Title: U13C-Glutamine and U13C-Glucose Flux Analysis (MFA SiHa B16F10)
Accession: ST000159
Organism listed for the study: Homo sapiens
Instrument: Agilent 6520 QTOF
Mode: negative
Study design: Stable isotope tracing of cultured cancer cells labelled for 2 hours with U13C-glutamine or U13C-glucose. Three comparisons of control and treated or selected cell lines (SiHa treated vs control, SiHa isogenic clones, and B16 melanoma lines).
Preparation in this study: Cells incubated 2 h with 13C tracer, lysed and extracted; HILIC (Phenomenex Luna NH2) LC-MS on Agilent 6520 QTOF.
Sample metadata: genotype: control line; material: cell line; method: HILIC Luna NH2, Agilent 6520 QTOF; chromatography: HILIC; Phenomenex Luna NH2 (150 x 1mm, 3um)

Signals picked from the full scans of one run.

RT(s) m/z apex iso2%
473 296.000 1.1e3 -
473 392.287 1.0e3 -
474 275.106 1.9e3 -
474 361.137 1.2e3 -
475 438.168 1.1e3 -
475 148.042 1.1e3 -
476 764.526 2.7e3 -
476 378.093 9.8e2 -
477 840.560 3.2e3 -
477 343.036 2.2e3 -
477 800.546 1.9e3 -
477 393.138 1.1e3 -
477 748.523 9.8e2 -
478 276.054 1.6e3 -
478 168.020 1.5e3 -
478 850.568 1.2e3 -
478 353.139 1.0e3 -
479 777.557 2.2e3 -
479 824.557 2.0e3 -
479 285.045 1.4e3 -
479 328.064 1.2e3 -
479 478.161 1.2e3 -
479 239.072 9.5e2 -
479 334.140 9.4e2 -
480 823.587 1.2e3 -
480 801.553 1.0e3 -
480 827.577 9.6e2 -
481 381.108 3.5e3 -
481 241.115 1.1e3 -
482 221.054 2.4e3 -
482 120.040 1.3e3 -
482 239.069 9.6e2 -
483 746.526 1.8e3 -
483 778.560 1.5e3 -
483 354.036 1.2e3 -
483 326.031 1.0e3 -
483 138.017 9.8e2 -
484 417.073 2.2e3 -
484 275.103 1.3e3 -
484 272.102 1.0e3 -
484 261.057 1.0e3 -
484 273.005 1.0e3 -
488 209.059 1.1e3 -
489 286.978 2.1e3 -
489 215.037 1.1e3 -
490 143.106 1.2e3 -
490 801.549 1.0e3 -
491 434.125 9.6e2 -
493 275.106 1.4e3 -
493 802.587 1.3e3 68
493 389.307 1.1e3 -
493 817.570 9.5e2 -
494 265.046 2.7e3 -
494 156.945 1.1e3 -
494 284.266 9.9e2 -
494 827.571 9.8e2 -
495 321.106 2.0e3 -
495 304.061 1.1e3 -
496 319.128 1.0e3 -
497 815.558 2.8e3 -
497 826.562 1.6e3 -
498 120.039 2.1e3 -
498 261.058 2.0e3 -
498 691.977 1.7e3 -
499 116.962 9.8e2 -
500 816.563 1.7e3 -
500 824.568 1.1e3 -
500 155.946 9.7e2 -
501 330.119 2.3e3 -
501 236.019 1.3e3 -
501 266.149 1.0e3 -
502 700.526 3.0e3 -
502 321.101 1.4e3 -
503 253.017 1.2e3 -
503 156.014 1.1e3 -
504 140.031 2.8e3 -
504 389.115 1.5e3 -
504 286.098 1.5e3 -
504 375.153 1.2e3 -
505 204.065 2.7e3 -
506 751.545 2.9e3 -
506 836.553 1.2e3 -
506 290.068 1.1e3 -
507 179.053 1.9e3 -
507 796.565 1.1e3 -
507 572.486 1.1e3 -
507 200.052 9.9e2 -
508 331.112 1.1e3 -
508 811.532 1.1e3 -
509 289.061 1.6e3 -
509 388.818 1.1e3 -
509 210.927 9.6e2 -
510 176.007 2.9e3 -
510 576.496 1.0e3 -
511 327.027 1.9e3 -
511 304.058 1.5e3 -
512 797.570 1.1e3 -
513 330.102 1.4e3 -
513 245.091 1.1e3 -
513 677.544 1.0e3 57
514 684.597 1.0e3 -
515 215.035 3.0e3 -
515 266.148 9.6e2 -
515 272.100 9.5e2 -
517 347.091 2.2e3 -
517 782.559 1.2e3 -
518 388.134 9.6e2 -
519 445.216 1.1e3 -
519 235.177 9.9e2 -
520 574.494 2.0e3 -
520 444.136 1.7e3 -
520 777.565 1.7e3 -
521 779.570 1.7e3 -
521 840.579 9.6e2 -
522 726.542 1.5e3 -
522 306.069 1.0e3 -
523 292.070 2.1e3 -
523 178.007 1.2e3 -
524 796.559 1.6e3 -
524 846.505 1.3e3 -
524 572.490 1.1e3 -
524 346.092 1.0e3 -
524 373.122 9.8e2 -
525 797.560 1.6e3 -
525 774.544 1.0e3 -
526 778.563 2.2e3 -
526 217.029 1.4e3 -
526 271.149 1.1e3 -
528 221.105 2.8e3 -
528 752.546 1.7e3 -
529 435.085 9.4e2 -
530 519.109 2.5e3 -
530 573.493 1.2e3 -
530 798.569 1.1e3 -
531 776.558 3.0e3 -
531 779.565 2.0e3 -
531 193.050 1.6e3 -
531 132.010 1.4e3 -
531 828.570 1.1e3 -
531 812.558 9.6e2 -
532 120.042 2.6e3 -
532 326.030 2.2e3 -
532 754.549 2.0e3 -
532 753.549 1.8e3 -
532 330.093 1.7e3 -
532 119.134 9.5e2 -
533 223.048 3.0e3 -
533 327.028 2.4e3 -
534 572.494 1.4e3 -
534 846.541 1.3e3 -
534 402.135 9.6e2 -
535 795.559 1.9e3 -
535 242.076 1.7e3 -
535 756.553 1.1e3 -
537 635.207 3.1e3 -
537 444.132 1.9e3 -
537 804.596 1.5e3 -
537 333.105 1.1e3 -
537 806.578 1.0e3 -
538 339.032 2.4e3 -
538 304.060 2.1e3 -
538 255.094 2.0e3 -
538 330.085 1.8e3 -
538 200.126 1.2e3 -
539 465.167 1.4e3 -
539 306.065 1.3e3 -
540 423.091 1.1e3 -
541 521.110 1.6e3 -
541 290.065 1.3e3 -
541 132.083 1.0e3 -
542 341.029 1.2e3 -
542 372.136 9.6e2 -
543 571.495 2.1e3 -
543 245.092 1.7e3 -
543 262.059 9.7e2 -
543 757.551 9.7e2 -
543 291.094 9.5e2 -
544 389.119 3.0e3 -
544 263.051 2.3e3 -
544 357.234 1.0e3 -
544 189.032 1.0e3 -
544 465.159 9.8e2 -
545 422.111 1.1e3 -
545 501.098 9.5e2 -
546 521.117 1.2e3 -
547 783.573 2.2e3 -
547 346.087 1.2e3 -
547 262.054 1.1e3 -
548 333.108 1.3e3 -
549 248.041 3.3e3 -
549 278.112 2.0e3 -
549 637.207 1.9e3 -
550 276.048 2.1e3 -
550 391.120 1.8e3 -
550 390.125 1.5e3 -
550 796.564 1.4e3 -
550 307.107 1.2e3 -
550 784.572 1.1e3 -
551 368.244 1.6e3 -
551 332.086 1.5e3 -
551 245.095 1.4e3 -
551 237.090 1.2e3 -
551 157.121 1.1e3 -
552 369.239 2.6e3 -
552 347.089 2.5e3 -
552 330.082 2.3e3 -
552 217.033 1.9e3 -
552 317.092 1.5e3 -
552 828.574 1.2e3 -
553 288.065 2.8e3 -
553 388.129 2.5e3 -
553 781.569 2.5e3 -
553 210.930 2.3e3 -
553 519.168 1.5e3 -
553 271.150 1.1e3 -
553 513.150 1.0e3 -
553 763.540 9.6e2 -
553 785.571 9.5e2 -
554 312.906 2.4e3 -
555 330.917 3.3e3 51
555 175.085 3.2e3 -
555 782.564 2.3e3 -
555 958.972 1.4e3 -
555 373.119 1.2e3 -
555 307.104 1.1e3 -
556 332.092 1.7e3 -
556 257.922 1.6e3 -
556 806.587 1.2e3 -
556 431.176 1.1e3 -
556 465.168 1.1e3 -
556 811.571 1.0e3 -
556 420.146 9.6e2 -
557 329.091 2.6e3 -
557 217.029 2.3e3 -
557 444.136 1.9e3 -
557 232.923 1.6e3 -
557 314.903 1.3e3 -
557 415.165 9.7e2 -
557 329.921 9.6e2 -
558 327.033 2.2e3 -
558 778.561 1.6e3 -
558 809.581 1.2e3 -
558 276.929 1.2e3 -
558 367.025 1.2e3 -
558 810.554 1.1e3 -
558 730.542 1.1e3 -
559 328.150 2.5e3 -
559 364.125 1.5e3 -
559 846.562 1.0e3 -
560 331.100 3.0e3 -
560 389.122 2.7e3 -
560 326.030 1.8e3 -
560 808.568 1.6e3 -
560 769.552 1.2e3 -
560 803.568 1.1e3 -
560 395.968 1.0e3 -
560 222.104 9.9e2 -
561 423.174 2.4e3 -
561 280.085 1.1e3 -
561 271.153 1.1e3 -
562 300.038 2.7e3 -
562 217.115 2.3e3 -
562 283.091 2.2e3 -
562 286.102 2.2e3 -
562 372.134 1.2e3 -
562 317.099 1.1e3 -
562 833.614 1.0e3 -
562 280.080 9.9e2 -
562 147.066 9.8e2 -
563 225.080 1.1e3 -
563 205.060 9.5e2 -
564 312.091 2.2e3 -
565 287.987 1.3e3 -
565 465.172 1.2e3 -
566 419.087 2.0e3 -
566 148.990 1.6e3 -
566 327.029 1.5e3 -
566 117.032 1.3e3 -
566 407.082 1.1e3 -
566 352.129 1.1e3 -
567 405.071 2.5e3 -
567 422.101 1.9e3 -
567 290.996 1.7e3 -
567 152.000 1.5e3 -
567 274.984 1.3e3 -
567 521.122 1.1e3 -
568 239.069 3.5e3 -
568 422.096 2.2e3 -
568 196.008 1.7e3 -
568 269.978 1.5e3 -
568 330.922 1.3e3 -
568 218.086 1.1e3 -
568 421.095 1.0e3 -
569 305.010 3.0e3 -
569 272.985 2.6e3 -
569 408.080 2.5e3 -
569 298.989 2.2e3 -
569 1010.026 1.2e3 -
569 279.069 1.1e3 -
569 1013.036 1.1e3 -
569 232.049 1.1e3 -
570 192.997 1.6e3 -
570 89.025 1.4e3 -
570 130.050 9.5e2 -
571 326.033 1.7e3 -
571 202.052 1.5e3 -
573 465.168 1.1e3 -
573 92.034 1.1e3 -
576 802.566 2.0e3 -
576 336.894 1.1e3 -
576 807.602 1.1e3 -
577 330.917 9.5e2 -
579 304.059 1.4e3 -
580 399.184 1.2e3 -
580 288.988 1.1e3 -
580 778.579 1.1e3 -
581 271.099 3.5e3 -
581 369.238 1.1e3 -
581 805.596 1.0e3 -
581 807.608 9.8e2 -
581 339.031 9.7e2 -
582 193.066 2.4e3 -
582 290.062 9.7e2 -
583 208.071 1.8e3 -
583 289.061 1.7e3 -
584 524.297 2.9e3 -
584 160.061 2.6e3 -
584 180.066 2.1e3 -
584 417.073 2.0e3 -
584 177.039 1.1e3 -
586 804.605 2.1e3 -
586 757.914 1.1e3 -
587 316.113 1.3e3 -
587 832.609 1.1e3 -
587 406.154 1.1e3 -
587 209.067 9.9e2 -
588 199.071 1.5e3 -
588 162.067 1.2e3 -
588 116.035 1.1e3 -
589 172.096 1.8e3 -
589 146.035 1.4e3 -
589 389.122 1.3e3 -
589 149.054 1.1e3 -
590 208.068 1.6e3 -
590 161.994 1.4e3 -
590 211.075 1.2e3 -
591 289.059 1.4e3 -
592 104.035 2.2e3 -
593 261.056 1.4e3 -
594 255.083 1.8e3 -
594 331.114 9.5e2 -
595 231.060 2.3e3 -
595 324.076 1.2e3 -
597 216.087 3.3e3 -
597 226.089 2.4e3 -
597 126.017 2.2e3 -
597 304.063 2.1e3 -
597 465.170 1.9e3 -
597 399.058 1.7e3 -
597 144.030 1.5e3 -
597 276.063 1.4e3 -
598 345.115 1.9e3 -
598 164.067 1.0e3 -
599 392.069 2.8e3 -
599 208.069 2.0e3 -
599 316.108 1.6e3 -
599 225.088 1.3e3 -
599 549.174 1.3e3 -
600 444.204 1.5e3 -
600 558.363 1.2e3 -
600 211.074 1.2e3 -
601 240.087 1.3e3 -
601 143.107 1.3e3 -
601 326.031 1.2e3 -
601 805.612 1.1e3 -
602 222.004 1.1e3 -
602 388.814 1.1e3 -
603 281.095 2.4e3 -
603 401.056 1.7e3 -
604 240.084 1.4e3 -
604 235.178 1.1e3 -
605 417.078 1.6e3 -
606 347.137 1.3e3 -
607 842.589 1.0e3 -
608 372.107 3.0e3 -
608 164.038 1.6e3 -
608 375.125 1.1e3 -
608 331.115 1.1e3 -
609 287.142 3.4e3 -
609 331.266 2.0e3 -
609 164.041 2.0e3 -
609 176.984 1.7e3 -
609 291.101 1.0e3 -
609 340.106 9.6e2 -
610 323.083 1.7e3 -
610 215.044 1.5e3 -
611 179.057 9.6e2 -
612 130.084 1.9e3 -
612 116.962 1.7e3 -
612 144.065 1.3e3 -
